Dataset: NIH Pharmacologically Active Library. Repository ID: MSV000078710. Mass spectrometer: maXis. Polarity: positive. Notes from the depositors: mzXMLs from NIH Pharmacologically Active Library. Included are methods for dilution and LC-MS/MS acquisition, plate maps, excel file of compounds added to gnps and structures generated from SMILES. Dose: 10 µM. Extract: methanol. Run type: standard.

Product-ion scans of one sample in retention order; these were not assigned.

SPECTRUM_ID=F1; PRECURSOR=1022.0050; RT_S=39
101.0065  207
607.6589  157
714.9743  151
719.9323  126
812.0774  270
822.0449  333
843.9018  157
850.0186  126
941.7680  44
943.7970  88
943.9896  999
945.0132  320
945.0595  308
1001.9602  145

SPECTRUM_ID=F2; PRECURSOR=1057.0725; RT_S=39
136.0723  310
138.0522  151
140.0613  68
307.2419  204
411.3575  197
411.8178  545
567.8843  257
608.7388  333
639.2186  288
706.8496  272
714.6870  189
813.6663  189
820.0317  212
833.0151  106
845.0817  204
853.6609  212
881.3355  166
883.5646  151
943.9826  999
944.0844  182
944.9744  197
945.9908  288
952.2417  98
973.0648  129
977.8948  235
987.5535  121
997.8630  136
1013.8839  151

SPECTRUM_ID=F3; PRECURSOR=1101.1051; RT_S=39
118.0709  87
145.0636  306
163.0783  200
180.1012  999
180.1324  62
181.1047  319
182.0343  87
318.9941  31
502.2000  256
576.6880  156
671.9330  119
700.9090  194
812.0037  125
890.5655  162
899.9271  181
938.5701  175
1021.9232  194
1023.9156  206

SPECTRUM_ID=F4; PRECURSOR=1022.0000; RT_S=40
429.1420  129
519.4464  212
522.7130  189
568.7193  147
669.5875  106
682.2496  170
688.6956  106
902.0359  147
943.3690  46
943.9902  999
944.1700  180
944.2189  166
944.6960  78
944.9613  124
944.9807  92
945.0019  175
945.1120  110
945.5833  55
945.9627  161
946.0546  134
973.8347  69
989.9066  64
989.9567  152
996.9389  115
1011.9329  143

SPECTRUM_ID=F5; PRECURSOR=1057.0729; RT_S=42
136.0750  331
225.0356  306
314.1708  287
321.9407  206
427.9883  175
469.7791  250
498.8336  244
538.4193  181
621.7224  119
642.3473  131
673.7864  181
709.6304  225
736.9987  225
769.3389  200
801.4324  231
815.0806  62
816.5814  81
835.9473  156
931.4980  106
939.0519  175
943.7847  50
944.0096  999
944.1822  175
944.9709  450
945.2222  250
946.0090  244
1021.9486  87
1038.9884  150

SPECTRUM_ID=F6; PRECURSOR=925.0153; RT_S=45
149.9462  56
246.9116  25
266.9331  23
268.0040  24
319.9363  50
321.9293  54
330.9701  23
331.9702  24
362.9184  24
431.9474  36
433.9499  39
453.9477  32
454.9409  27
454.9680  23
473.9681  30
545.9670  29
559.4111  23
565.9586  55
566.0116  23
677.9778  128
678.9769  27
689.3113  24
789.9879  98
790.9790  58
791.0806  25
921.8420  27
922.0085  999
923.0098  628

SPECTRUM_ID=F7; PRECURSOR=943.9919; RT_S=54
158.9617  191
221.1561  319
347.9886  207
351.8682  234
398.9466  213
405.9941  271
416.8415  133
454.7254  250
466.8847  175
507.4680  186
530.7756  122
550.0972  244
564.6589  154
578.7548  170
590.7485  165
621.8069  218
658.8516  175
675.0685  138
677.9602  207
678.9733  159
681.7092  138
700.0031  165
728.0781  138
742.0650  154
779.6695  186
901.9406  138
916.8677  133
943.9923  999

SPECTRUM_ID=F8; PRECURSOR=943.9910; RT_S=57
282.7031  137
337.0848  275
350.9871  262
420.8981  169
451.4837  300
463.1072  81
480.5031  281
600.7454  256
644.7045  206
660.0160  206
670.7410  112
689.7764  175
734.0182  162
794.7010  181
818.3047  150
829.0665  137
848.8110  100
923.3627  200
943.9799  999

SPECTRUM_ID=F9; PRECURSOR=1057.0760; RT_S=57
136.0320  300
136.0749  910
233.8746  284
464.7920  292
474.1328  341
560.7772  187
563.9726  187
659.9648  374
681.9317  366
720.6846  374
735.1187  154
753.7613  211
797.4977  211
830.6663  138
849.9712  138
857.6771  325
895.0128  276
922.0121  187
922.0344  268
933.7095  211
943.9881  999
944.8479  130
944.9806  325
945.9852  309
946.0474  106
995.9011  292
1021.9538  122
1039.9241  138

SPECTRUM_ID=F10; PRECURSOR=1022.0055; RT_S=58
101.0064  152
234.1336  72
234.2493  49
251.2655  116
541.7308  184
552.9714  94
555.7363  121
556.1118  99
652.8059  116
664.7136  45
711.3171  116
728.6685  166
749.1786  166
754.6855  107
817.6677  116
822.8779  175
850.6682  94
861.5817  134
883.0198  116
922.0392  188
930.9327  58
943.9937  999
944.9851  139
945.9919  139
1003.0310  112
1022.0117  81

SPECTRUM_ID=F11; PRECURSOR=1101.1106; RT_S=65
59.9040  23
62.0472  144
91.0565  102
121.1159  102
134.9547  141
141.0569  128
145.0658  111
147.9132  95
148.9632  128
163.0781  259
178.1134  170
180.1036  999
181.1062  157
192.9728  52
682.6389  82
733.5385  79
738.6198  108
765.2418  118
766.8503  98
795.7227  49
827.7891  118
864.3117  141
1001.9340  102
1041.9663  62

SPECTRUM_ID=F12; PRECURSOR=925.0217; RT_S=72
107.9386  20
155.9802  34
194.1775  24
256.9653  30
271.9416  22
321.9267  30
330.9594  22
340.9329  25
358.9332  21
433.9410  24
452.9485  27
453.9671  34
454.9413  22
563.9562  25
565.9564  39
566.9525  30
657.9729  42
675.9526  32
677.9783  104
678.9663  39
680.0168  35
784.6732  20
789.9870  95
790.9990  26
921.8467  25
922.0120  999
922.1984  30
923.0132  270

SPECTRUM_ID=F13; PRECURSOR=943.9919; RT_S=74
277.0428  213
317.3217  260
387.4029  181
480.9965  197
524.7305  197
580.8198  138
653.5281  128
668.0840  218
675.7454  255
701.6359  128
711.6992  138
718.8374  154
720.8827  117
722.0802  197
744.1956  133
761.6345  165
766.3932  106
788.5414  234
789.9841  90
810.1722  191
886.8090  53
901.9995  133
903.9492  101
925.8141  80
943.9969  999

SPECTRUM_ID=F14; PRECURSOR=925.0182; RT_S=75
151.9858  22
169.9533  19
299.9261  25
315.8273  22
321.9281  51
327.0711  20
341.9420  37
451.9567  29
453.9470  29
454.9401  46
469.1621  22
563.9518  26
565.9702  98
566.9409  45
655.9761  24
657.9655  50
675.9601  23
677.9749  104
678.9644  22
678.9734  22
776.2708  20
789.9895  153
790.9948  58
791.9598  23
807.9908  19
922.0103  999
923.0163  317
925.0187  30

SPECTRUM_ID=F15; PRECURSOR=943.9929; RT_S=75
332.0214  191
433.9466  150
470.9706  168
498.4693  317
503.5435  263
508.7602  180
582.9184  168
640.7796  150
651.1141  180
654.0580  209
673.7556  114
681.8235  126
694.5897  144
695.0461  96
698.7241  108
700.6299  72
755.1947  191
774.7810  174
790.0184  233
838.5564  180
878.5077  114
917.1691  150
943.9860  999

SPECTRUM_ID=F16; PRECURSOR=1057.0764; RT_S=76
136.0701  410
136.0902  205
300.1352  300
488.8423  158
488.8775  95
505.7970  142
766.6584  131
839.7557  152
840.5229  152
879.9890  116
880.7154  68
881.3712  168
922.0218  58
932.9932  63
935.0553  168
943.9807  999
944.9937  184
945.0479  342
945.9446  152
946.0120  168
946.9917  142
947.5124  100
1039.9255  147

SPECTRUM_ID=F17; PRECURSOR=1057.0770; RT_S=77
134.9641  240
136.0708  999
139.0502  234
204.0858  216
260.0583  160
477.2415  136
522.8177  197
544.6303  154
551.6480  148
565.9366  259
571.1569  130
651.7541  234
756.6721  130
764.6647  228
774.7587  204
789.9456  216
790.0210  204
823.4722  204
850.2159  197
886.6141  136
890.3458  166
944.0037  740
944.1028  191
944.9836  456
945.9445  148
946.5261  148
975.7612  278
1008.1313  148

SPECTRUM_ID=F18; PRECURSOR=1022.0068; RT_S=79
187.0551  527
285.1180  461
369.8485  560
559.7224  209
586.9279  220
594.7459  88
601.1752  395
653.9660  384
787.2288  318
820.5729  165
821.6223  220
853.4337  351
860.0810  285
875.0712  340
881.5952  329
937.5151  318
943.9956  999
944.9645  692
946.0114  307

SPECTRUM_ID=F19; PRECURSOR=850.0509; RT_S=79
134.9987  235
175.9869  221
216.9436  110
236.9592  166
331.1224  189
339.9157  147
388.9873  239
431.9626  110
451.9620  115
461.9989  175
465.7025  110
523.9559  138
546.2803  193
563.9440  97
563.9966  170
568.4153  152
572.9180  147
576.7212  138
656.9775  216
670.0663  83
675.9470  157
675.9992  193
676.9103  138
807.9915  999
808.9624  124
809.0342  184
809.9855  175
811.0111  106

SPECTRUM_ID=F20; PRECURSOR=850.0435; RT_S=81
158.8386  145
431.9500  398
451.9577  330
461.2547  369
471.9555  699
475.7205  330
502.4628  223
506.0428  301
514.6758  378
527.9268  271
563.9729  437
565.9741  417
635.9665  340
668.7067  165
675.9576  252
685.6534  330
722.6526  281
736.2149  330
807.9981  999
808.0687  349
809.0143  291
812.2470  262
812.3491  107
817.9521  262

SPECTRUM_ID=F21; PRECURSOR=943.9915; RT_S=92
124.1288  285
357.3513  186
375.8169  261
396.8978  118
498.4968  223
508.0240  217
542.8759  230
546.9133  248
567.1066  143
573.8189  155
608.4490  192
613.6791  68
749.8438  149
762.7009  93
779.4144  211
828.7007  335
855.9011  180
902.0000  217
902.9746  211
903.2976  199
911.0068  68
915.6022  50
918.8513  81
919.1891  93
928.8695  118
942.4644  143
943.9854  999

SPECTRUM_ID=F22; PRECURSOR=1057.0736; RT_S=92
136.0752  319
252.8835  233
501.7762  98
524.8812  172
615.6232  282
661.3314  104
767.1873  116
784.0937  55
803.9642  270
806.6866  257
816.6154  153
848.7249  270
893.6804  184
922.9645  92
943.9929  999
944.1332  129
944.9100  159
944.9925  208
946.0055  116
946.3790  49
947.3099  129
948.4006  135
952.6347  129
977.9072  110
1027.9318  202
1037.9557  178
1038.9755  49
1040.0150  165

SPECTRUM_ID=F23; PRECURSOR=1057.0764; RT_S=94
114.0995  233
134.9987  174
135.9741  244
136.0739  456
164.1399  136
209.1121  168
315.9513  239
361.8465  130
539.8334  190
582.7549  174
706.0137  261
707.5958  206
710.2933  201
741.3493  337
777.9196  119
780.8701  179
785.7443  190
819.6099  174
826.5878  157
868.0087  217
938.5762  244
943.9853  999
944.5430  130
944.9869  233
946.9363  125
949.3080  201
1013.8901  185
1044.9441  206

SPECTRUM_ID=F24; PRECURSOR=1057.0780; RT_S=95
114.0974  243
136.0717  290
137.0764  409
139.0526  205
270.9973  171
301.2188  147
312.9302  209
349.9443  138
465.9476  190
608.7045  209
670.7881  190
679.7358  162
689.9289  143
715.6344  166
726.0225  124
735.0980  238
772.7656  162
781.8328  133
790.0015  128
798.5501  224
844.0695  176
897.9399  166
913.2912  143
931.8140  143
937.6923  171
943.9747  999
945.0100  257
945.9879  195

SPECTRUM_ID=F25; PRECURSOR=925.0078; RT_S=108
153.9923  18
194.9522  20
229.9188  28
232.9233  18
245.9408  20
247.9373  31
321.9287  73
328.9712  26
431.9325  24
433.9401  28
453.9465  39
523.9680  27
542.0649  22
543.9589  19
553.0468  19
563.9559  48
565.9614  37
566.9615  43
657.9748  30
675.9838  38
677.9809  103
678.9657  47
789.9933  116
790.9839  58
906.4113  19
921.8796  19
922.0085  999
923.0125  372

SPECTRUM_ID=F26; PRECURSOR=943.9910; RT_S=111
159.9997  119
362.7519  237
505.3627  94
516.7507  125
559.7413  187
596.0670  175
596.7135  194
649.7991  169
665.6430  275
679.7512  200
721.7437  200
733.6631  200
735.9722  150
790.2922  106
865.3074  62
897.2540  237
902.0044  150
917.9826  212
927.8506  131
929.3487  162
938.9236  87
944.0034  999

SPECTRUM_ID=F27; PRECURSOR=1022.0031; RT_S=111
470.5170  368
503.1236  79
558.7529  263
640.6987  237
667.6832  245
674.7889  149
698.6606  280
734.9467  149
780.1083  298
791.0142  166
896.4791  237
917.4219  202
943.9921  999
944.1234  272
944.1434  114
944.1617  350
945.0176  149
946.0483  237
962.9337  131
976.5507  254
1001.9348  184
1006.9686  280

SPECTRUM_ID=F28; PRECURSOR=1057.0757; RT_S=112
136.0298  219
136.0741  510
158.9641  177
175.9842  187
189.0093  146
366.7470  57
450.3767  338
516.9860  140
535.8083  156
583.0671  52
607.3987  52
687.6877  182
826.5876  83
830.0074  193
864.0373  177
873.6353  146
883.9489  193
930.1982  140
941.5234  239
943.4237  140
943.9952  999
944.9943  323
946.0088  182
947.9653  135
948.3575  120
1021.9547  156
1039.8800  208

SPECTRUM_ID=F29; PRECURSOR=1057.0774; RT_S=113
136.0723  999
139.0432  153
183.7867  110
414.9296  153
527.8951  131
531.8030  145
643.1444  127
651.5812  131
654.6993  145
681.8908  149
703.5777  162
706.6748  206
731.6751  110
781.6155  145
794.6233  136
843.8785  110
852.5504  175
921.9527  118
922.0395  202
943.9954  859
944.6407  145
944.9921  276
945.9930  140
948.5538  136
950.7250  158
1021.9166  145
1039.9572  175
1048.9368  114

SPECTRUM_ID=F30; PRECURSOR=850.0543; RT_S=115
175.9817  154
193.9890  175
228.9187  108
283.0181  133
328.9675  137
348.9917  162
355.8255  142
420.8333  142
431.9338  104
431.9627  117
434.8010  162
450.9473  121
461.7082  183
493.6638  133
571.7136  146
578.9079  108
583.9712  146
650.7585  129
655.9783  137
658.9996  129
668.6660  200
675.9611  166
677.0711  137
693.9901  137
808.0018  999
808.0591  183
808.9666  166
809.0062  125

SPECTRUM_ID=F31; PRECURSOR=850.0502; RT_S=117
175.9816  305
256.9543  200
290.0120  311
299.9352  205
319.9475  333
324.2196  216
422.1613  150
426.8115  222
431.9503  161
457.4328  233
471.9385  250
483.0418  189
507.0017  178
539.3202  216
543.9570  244
563.7511  155
595.3530  200
610.7440  200
635.9619  133
655.9902  228
694.0021  133
695.0145  155
728.6258  172
805.8107  261
808.0036  999
808.9930  283
809.0415  150
810.0197  205

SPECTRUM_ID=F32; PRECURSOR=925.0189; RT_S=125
175.9869  29
229.9194  30
247.9356  41
256.9717  31
321.9290  28
341.9203  27
427.9224  22
431.9485  22
433.9497  36
453.9445  36
454.9417  26
543.9604  22
545.9529  21
565.9700  47
628.5250  21
649.9666  25
657.9751  24
677.9706  117
678.9715  57
789.9938  90
790.9758  41
791.0003  35
808.0157  24
922.0103  999
922.2160  24
922.3060  22
922.8300  28
923.0107  427

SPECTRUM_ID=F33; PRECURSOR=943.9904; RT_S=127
150.9718  178
159.0621  235
162.9818  293
171.0581  173
245.0733  141
294.9272  136
365.8902  162
373.1513  199
392.0358  188
417.8541  183
451.4980  199
482.8103  136
507.4772  141
508.0019  246
568.7481  173
584.2023  194
604.7631  146
639.9789  178
654.6946  173
678.9735  220
679.1239  209
737.5665  183
747.3828  136
820.3058  173
893.6989  220
902.0424  246
922.0281  131
943.9954  999

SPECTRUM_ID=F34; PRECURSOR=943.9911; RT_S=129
351.8609  306
414.3504  202
444.9784  202
451.5057  273
498.9815  333
582.2941  186
588.8057  115
591.9927  126
641.3493  104
650.9468  197
718.7637  164
719.7779  147
764.4945  262
776.1254  27
788.5202  126
790.0020  131
792.6839  65
802.1092  109
883.4645  153
905.0459  169
925.6035  104
927.1483  98
928.0212  246
932.2095  115
935.8288  109
943.9951  999

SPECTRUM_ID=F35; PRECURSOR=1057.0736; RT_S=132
132.9071  195
136.0725  346
137.0694  220
282.0713  170
347.8882  220
411.8379  195
562.7402  132
619.7537  214
626.7150  245
664.8473  289
764.5709  314
770.6367  138
789.9733  170
831.7458  232
857.6954  415
879.9946  270
939.9363  232
943.0999  138
943.1915  138
943.7479  283
943.9861  999
944.2676  201
945.0083  402
946.0422  182
946.9913  157
993.9559  151
1013.9281  157
1039.9572  170

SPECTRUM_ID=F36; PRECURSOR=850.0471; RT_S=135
155.9793  124
412.0596  305
462.8930  206
474.9305  223
488.7667  396
496.7414  281
524.9217  355
543.9688  388
544.9594  347
554.7838  264
559.7215  239
590.8008  231
592.9605  281
624.4890  256
636.9402  330
656.0029  289
766.3928  322
779.9963  182
781.5312  281
782.5275  339
804.7141  371
807.9952  999
808.2184  272
809.0079  248
809.7412  198
810.0301  198

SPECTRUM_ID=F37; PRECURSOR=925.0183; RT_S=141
179.1483  26
185.9543  22
229.9212  33
247.9282  34
266.9301  24
321.9323  47
332.9976  25
411.9470  53
433.9498  53
434.9235  26
453.9505  31
545.9516  26
546.9540  31
563.9734  27
565.9600  66
567.9410  25
594.7946  26
657.9763  26
675.9853  36
677.9702  119
678.9788  24
737.4957  22
789.9885  154
921.7557  24
922.0126  999
922.2495  22
923.0128  373
923.1688  22

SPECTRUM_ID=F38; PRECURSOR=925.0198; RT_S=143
104.9734  24
158.9566  20
186.0405  23
229.9153  19
245.9401  19
250.9124  21
261.0961  19
277.9182  36
321.9309  49
349.9721  20
362.9295  19
442.0775  19
520.1951  19
545.9590  42
555.1643  19
565.9645  58
567.9506  21
670.1696  19
677.9688  96
678.9779  28
789.9955  180
790.9980  44
807.9669  21
839.5132  23
921.5085  20
922.0085  999
922.8412  21
923.0132  348

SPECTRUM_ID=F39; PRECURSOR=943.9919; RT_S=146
287.1651  738
289.2058  673
325.2023  630
329.2419  586
424.4780  912
433.5153  651
452.0003  803
480.4644  630
527.0129  304
527.9180  955
538.7749  999
564.0157  586
589.0757  543
622.7253  781
626.9243  630
632.3981  738
650.9869  543
657.9423  673
707.0930  630
710.7814  543
812.9000  543
814.0637  608
847.9598  586
899.3360  630
903.6626  651
903.9738  608
912.9062  521
924.6039  521

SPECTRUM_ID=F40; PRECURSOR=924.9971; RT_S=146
245.9399  21
247.9322  33
250.9129  23
279.9493  20
299.9266  26
342.9020  20
342.9288  20
431.9485  19
433.9391  28
434.9395  19
453.9515  21
545.9596  31
557.9675  19
560.5092  20
565.9622  44
657.9860  20
675.9851  21
677.9824  56
678.5272  20
678.9794  31
789.9851  107
790.9858  20
790.9995  30
921.8563  29
922.0107  999
922.1380  21
922.5944  19
923.0121  365

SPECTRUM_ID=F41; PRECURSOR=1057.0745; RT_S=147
50.0568  236
130.8296  231
136.0725  999
137.0765  134
142.0874  204
216.2730  118
445.0918  193
597.6722  199
653.9210  64
784.4902  124
831.1326  150
890.8453  86
893.9073  97
922.0283  102
923.0258  156
930.7821  70
943.7549  64
943.9961  843
944.4643  242
944.9354  188
945.0052  612
945.0760  102
945.2291  118
945.3820  134
946.0002  188
946.3431  129
950.2228  70
1037.9053  102

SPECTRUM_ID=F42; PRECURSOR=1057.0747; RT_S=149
132.1099  233
136.0415  212
136.0743  999
154.0813  185
220.8988  136
393.2743  147
512.0699  206
563.7656  206
593.8004  239
617.7095  179
636.8560  212
715.1557  195
731.6273  136
742.7541  157
786.7830  228
800.7175  168
827.3382  190
851.8248  125
944.0001  690
944.0972  185
944.1461  147
944.9907  646
946.0064  147
993.9316  130
995.9720  147
1007.8917  152
1022.4647  201
1039.9259  174

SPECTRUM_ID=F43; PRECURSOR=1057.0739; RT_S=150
136.0710  962
137.0768  160
140.0637  169
299.1396  192
419.8378  155
444.8356  242
491.4687  155
586.7499  150
597.5164  146
789.9906  146
805.8224  219
835.4817  155
842.6480  123
849.0328  105
887.0412  96
926.4452  123
936.1453  173
943.9969  999
944.9970  520
945.9907  128
946.0536  210
949.4864  178
953.0407  100
966.6375  164
995.9348  137
1005.9084  110
1006.9503  141
1021.9363  160

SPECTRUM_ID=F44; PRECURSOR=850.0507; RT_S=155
196.0235  144
214.2316  278
227.9110  247
246.9149  206
276.9767  72
288.9114  402
315.8699  309
339.9341  412
401.8857  360
451.9579  258
489.1897  134
527.8493  402
552.0125  258
563.9684  309
565.8133  309
603.1436  319
604.7479  422
626.7000  443
675.9786  247
676.9570  247
689.6777  288
807.9953  999
808.0665  453
809.0092  247
809.0682  474
811.2720  93

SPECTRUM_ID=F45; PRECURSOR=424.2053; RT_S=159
100.9684  214
109.0977  258
116.0724  289
152.0325  484
170.0182  151
170.0446  295
172.1243  251
181.0045  232
198.0408  999
198.8397  176
199.0484  220
208.9020  302
216.0541  710
216.1557  63
223.0454  189
234.0559  283
234.2555  138
235.0512  88
254.9958  239
282.9142  182
284.9164  258
288.0628  207
335.9496  31
336.1685  163
378.2787  308

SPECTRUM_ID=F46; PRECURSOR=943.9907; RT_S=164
265.0764  339
388.9675  366
398.9144  410
432.8108  259
462.3068  268
480.5033  357
498.4998  419
537.7770  223
558.5784  437
588.1675  214
588.9352  223
615.8253  214
645.1495  232
669.2523  321
725.7752  366
737.7872  285
741.0941  223
743.1761  205
789.3688  294
791.0920  330
807.9924  125
812.0540  277
902.0113  312
921.9966  250
943.9984  999

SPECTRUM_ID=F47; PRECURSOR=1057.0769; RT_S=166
136.0728  340
137.0716  264
360.7376  146
490.5416  236
538.8944  326
589.5920  208
598.7517  264
612.9341  222
637.6688  229
647.8060  264
685.9083  180
723.9261  215
748.0291  319
750.7370  257
784.7060  229
795.8292  160
797.6382  153
865.9448  354
869.0518  257
904.2240  166
917.4752  166
923.9373  187
943.9920  999
944.2850  340
944.9727  284
945.0436  153
946.0106  166
1038.9037  229

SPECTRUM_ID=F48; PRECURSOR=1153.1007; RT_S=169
117.1103  91
118.9027  52
129.9475  25
228.8612  54
229.0811  77
232.0939  999
232.9593  27
233.0954  19
234.1033  77
241.8988  52
250.1150  23
410.8928  44
467.1034  68
563.2637  25
599.4581  110
722.7538  41
728.7270  44
791.6292  60
828.1440  58
922.0264  42
925.0750  89
943.9914  37
944.0709  72
945.0680  50
991.7849  35

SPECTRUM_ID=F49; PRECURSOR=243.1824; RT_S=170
49.0048  93
87.0950  76
94.0783  70
95.0884  91
97.0355  98
101.0194  83
102.0918  999
103.0916  166
118.8638  102
121.1016  110
123.1168  498
123.9248  70
128.0577  76
128.1042  166
129.1112  93
168.9196  83
184.1704  79
185.1626  102
186.0819  76

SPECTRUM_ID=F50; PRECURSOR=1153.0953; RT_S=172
107.9593  121
132.0983  185
149.1406  68
170.9955  107
228.0852  100
229.0906  161
231.8460  125
231.9793  143
232.0932  999
233.0949  139
251.1109  128
445.2047  89
454.4492  132
607.7764  93
647.1279  146
714.7717  157
719.4514  71
773.0197  89
796.8015  128
921.6163  75
925.9840  75
943.9595  150
944.0106  93
945.0259  118
945.7053  71
968.5186  114
971.5624  111
1044.8793  111

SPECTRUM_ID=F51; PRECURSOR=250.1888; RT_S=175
49.9498  129
57.9060  182
61.9407  211
82.9241  236
95.0827  187
101.0244  166
102.0890  999
103.0934  158
104.0922  211
110.0957  203
114.9771  149
115.8752  108
116.1063  622
117.1061  187
118.1098  170
122.9253  133
123.1172  145
128.1050  166
136.0719  153
145.0487  187
154.9173  170
167.9233  166
171.1021  145
190.0889  153
198.1862  216
202.0972  149
202.1850  166
216.9230  182
